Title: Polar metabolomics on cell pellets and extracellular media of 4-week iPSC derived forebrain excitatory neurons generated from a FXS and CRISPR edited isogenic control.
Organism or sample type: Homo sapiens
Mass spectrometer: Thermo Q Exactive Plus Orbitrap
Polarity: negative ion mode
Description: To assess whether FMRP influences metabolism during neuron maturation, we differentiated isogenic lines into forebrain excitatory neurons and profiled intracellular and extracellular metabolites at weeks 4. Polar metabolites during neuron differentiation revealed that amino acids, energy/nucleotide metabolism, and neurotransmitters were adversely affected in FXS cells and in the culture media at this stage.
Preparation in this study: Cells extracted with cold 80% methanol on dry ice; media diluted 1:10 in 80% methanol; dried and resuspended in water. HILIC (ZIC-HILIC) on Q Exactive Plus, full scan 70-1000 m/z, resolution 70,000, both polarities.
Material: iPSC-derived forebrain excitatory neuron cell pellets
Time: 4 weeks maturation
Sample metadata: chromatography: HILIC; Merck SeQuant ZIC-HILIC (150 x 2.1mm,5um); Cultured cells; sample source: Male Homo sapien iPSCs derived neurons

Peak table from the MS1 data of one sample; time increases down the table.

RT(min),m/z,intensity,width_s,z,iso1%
5.13,222.063,1.7e5,5,-,-
5.13,217.109,1.7e5,6,-,-
5.13,266.116,3.2e5,9,-,-
5.15,228.089,9.8e5,5,-,-
5.15,110.071,8.6e5,38,-,-
5.15,226.073,5.9e5,5,-,-
5.15,207.088,4.5e5,45,-,-
5.15,168.041,4.1e5,44,-,-
5.15,141.020,3.9e5,7,-,-
5.15,180.041,3.6e5,21,-,-
5.15,226.110,2.9e5,5,-,-
5.15,164.057,2.9e5,23,-,-
5.15,253.121,2.8e5,4,-,-
5.15,175.098,2.6e5,58,-,-
5.15,221.068,2.6e5,4,-,-
5.15,257.079,2.3e5,4,-,-
5.15,144.043,2.3e5,7,-,-
5.15,145.015,2.3e5,6,-,-
5.15,181.072,2.2e5,13,-,-
5.15,205.109,2.2e5,8,-,-
5.15,195.088,2.2e5,6,-,-
5.15,252.089,2.0e5,4,-,-
5.15,236.079,2.0e5,4,-,-
5.15,283.132,2.0e5,4,-,-
5.15,147.075,1.9e5,14,-,-
5.15,202.109,1.8e5,6,-,-
5.15,188.065,1.7e5,16,-,-
5.17,121.028,6.5e5,7,-,-
5.17,79.955,3.4e5,7,-,-
5.17,259.068,3.4e5,5,-,-
5.20,171.102,2.1e5,7,-,-
5.24,143.070,2.2e5,13,-,-
5.24,84.044,2.0e5,8,-,-
5.25,238.090,5.2e5,6,-,-
5.27,197.069,2.7e5,23,-,-
5.27,237.210,1.9e5,4,-,-
5.27,237.075,2.7e5,8,-,-
5.29,128.932,2.2e5,21,-,-
5.31,230.068,6.1e5,3,-,-
5.31,223.074,5.8e5,3,-,-
5.31,269.116,5.7e5,3,-,-
5.31,226.110,4.1e5,3,-,-
5.31,222.078,3.9e5,3,-,-
5.31,278.116,3.5e5,4,-,-
5.31,253.121,3.3e5,3,-,-
5.31,231.088,3.2e5,4,-,-
5.31,294.111,3.1e5,4,-,-
5.31,256.084,3.0e5,3,-,-
5.31,279.100,2.8e5,4,-,-
5.31,236.094,2.6e5,3,-,-
5.31,228.052,2.5e5,4,-,-
5.31,245.079,2.5e5,4,-,-
5.31,235.084,2.5e5,4,-,-
5.31,245.116,2.3e5,4,-,-
5.31,229.109,2.2e5,4,-,-
5.31,260.115,2.2e5,4,-,-
5.31,309.122,2.0e5,4,-,-
5.31,85.028,1.9e5,18,-,-
5.31,287.126,1.9e5,5,-,-
5.31,293.116,1.9e5,4,-,-
5.31,300.122,1.9e5,4,-,-
5.31,298.106,1.9e5,4,-,-
5.31,262.095,1.8e5,4,-,-
5.41,212.094,1.2e6,14,-,-
5.41,178.061,1.2e6,16,-,-
5.41,146.054,1.2e6,14,-,-
5.41,147.030,1.2e6,10,-,-
5.41,203.093,1.2e6,16,-,-
5.41,191.093,1.1e6,16,-,-
5.41,140.045,9.9e5,10,-,-
5.41,211.073,9.9e5,14,-,-
5.41,118.004,9.4e5,10,-,-
5.41,143.035,9.1e5,16,-,-
5.41,94.029,8.9e5,16,-,-
5.41,185.046,8.7e5,14,-,-
5.41,182.046,8.5e5,14,-,-
5.41,199.062,8.2e5,14,-,-
5.41,137.046,8.1e5,10,-,-
5.41,203.057,7.8e5,10,-,-
5.41,97.003,7.7e5,8,-,-
5.41,162.030,7.1e5,14,-,-
5.41,199.073,7.0e5,14,-,-
5.41,189.041,6.8e5,8,-,-
5.41,180.077,6.7e5,16,-,-
5.41,149.035,6.4e5,16,-,-
5.41,218.068,6.3e5,10,-,-
5.41,207.088,6.2e5,10,-,-
5.41,153.030,6.2e5,10,-,-
5.41,227.105,5.9e5,8,-,-
5.41,219.088,5.8e5,16,-,-
5.41,218.104,5.5e5,14,-,-
5.41,172.070,5.4e5,14,-,-
5.41,187.073,5.2e5,14,-,-
5.41,246.100,5.2e5,7,-,-
5.41,141.020,5.2e5,13,-,-
5.41,220.084,5.1e5,4,-,-
5.41,232.084,5.1e5,14,-,-
5.41,197.082,4.9e5,13,-,-
5.41,100.003,4.8e5,11,-,-
5.41,119.043,4.8e5,10,-,-
5.41,197.058,4.7e5,14,-,-
5.41,96.044,4.6e5,8,-,-
5.41,121.059,4.2e5,14,-,-
5.41,108.032,4.2e5,13,-,-
5.41,178.073,4.1e5,8,-,-
5.41,216.052,4.0e5,10,-,-
5.41,182.056,4.0e5,10,-,-
5.41,180.041,4.0e5,10,-,-
5.41,186.067,3.9e5,16,-,-
5.41,85.003,3.8e5,8,-,-
5.41,163.050,3.7e5,10,-,-
5.41,168.077,3.7e5,13,-,-
5.41,155.045,3.6e5,16,-,-
5.41,206.068,3.5e5,14,-,-
5.41,194.056,3.4e5,14,-,-
5.41,189.089,3.4e5,6,-,-
5.41,131.060,3.4e5,16,-,-
5.41,84.019,3.3e5,10,-,-
5.41,132.029,3.3e5,10,-,-
5.41,151.070,3.3e5,16,-,-
5.41,192.088,3.1e5,14,-,-
5.41,190.081,3.0e5,13,-,-
5.41,112.003,3.0e5,8,-,-
5.41,229.073,3.0e5,7,-,-
5.41,175.025,3.0e5,11,-,-
5.41,273.111,3.0e5,8,-,-
5.41,139.061,3.0e5,14,-,-
5.41,226.084,2.9e5,7,-,-
5.41,268.096,2.9e5,10,-,-
5.41,207.052,2.9e5,11,-,-
5.41,256.095,2.8e5,7,-,-
5.41,241.121,2.7e5,9,-,-
5.41,175.098,2.7e5,14,-,-
5.41,167.045,2.7e5,13,-,-
5.41,176.093,2.7e5,10,-,-
5.41,181.072,2.7e5,7,-,-
5.41,134.059,2.6e5,8,-,-
5.41,160.087,2.4e5,10,-,-
5.41,284.127,2.4e5,4,-,-
5.41,142.061,2.4e5,6,-,-
5.41,276.101,2.2e5,7,-,-
5.41,265.085,2.2e5,7,-,-
5.41,195.088,2.1e5,7,-,-
5.41,260.078,1.9e5,6,-,-
5.41,283.132,1.8e5,8,-,-
5.41,232.120,1.8e5,6,-,-
5.41,306.111,1.8e5,6,-,-
5.41,173.065,1.8e5,6,-,-
5.41,203.068,1.7e5,10,-,-
5.43,191.057,1.3e6,14,-,-
5.43,115.014,1.2e6,8,-,-
5.43,154.061,1.1e6,35,-,-
5.43,100.998,9.5e5,8,-,-
5.43,193.072,9.0e5,8,-,-
5.43,98.035,8.0e5,10,-,-
5.43,104.024,7.9e5,10,-,-
5.43,109.003,6.9e5,10,-,-
5.43,79.029,6.3e5,10,-,-
5.43,172.051,6.2e5,14,-,-
5.43,144.019,5.9e5,14,-,-
5.43,94.040,5.8e5,8,-,-
5.43,132.039,5.2e5,10,-,-
5.43,141.030,4.9e5,14,-,-
5.43,147.055,4.7e5,14,-,-
5.43,168.041,4.1e5,14,-,-
5.43,160.070,4.0e5,14,-,-
5.43,214.110,3.6e5,14,-,-
5.43,72.992,3.5e5,8,-,-
5.43,119.048,3.5e5,8,-,-
5.43,167.057,3.2e5,14,-,-
5.43,127.014,3.2e5,6,-,-
5.43,72.008,3.1e5,51,-,-
5.43,101.982,2.7e5,8,-,-
5.43,129.030,2.7e5,10,-,-
5.43,163.069,2.6e5,7,-,-
5.43,96.019,2.3e5,8,-,-
5.43,292.132,2.1e5,4,-,-
5.43,238.109,2.0e5,12,-,-
5.43,305.127,1.9e5,10,-,-
5.46,160.062,1.1e6,10,-,-
5.46,151.061,8.9e5,14,-,-
5.46,115.029,8.4e5,16,-,-
5.46,152.082,6.3e5,42,-,-
5.46,79.955,6.3e5,4,-,-
5.46,215.094,5.8e5,10,-,-
5.46,217.073,5.7e5,14,-,-
5.46,215.068,4.7e5,10,-,-
5.46,174.041,4.5e5,10,-,-
5.46,164.065,3.3e5,16,-,-
5.46,134.054,2.8e5,16,-,-
5.46,233.104,1.9e5,10,-,-
5.46,235.076,8.7e5,10,1,21
5.48,158.035,1.1e6,14,-,-
5.48,142.040,1.0e6,14,-,-
5.48,255.100,1.0e6,8,-,-
5.48,179.057,9.6e5,10,-,-
5.48,226.073,9.5e5,7,-,-
5.48,241.084,9.2e5,7,-,-
5.48,243.100,9.1e5,7,-,-
5.48,229.084,8.9e5,7,-,-
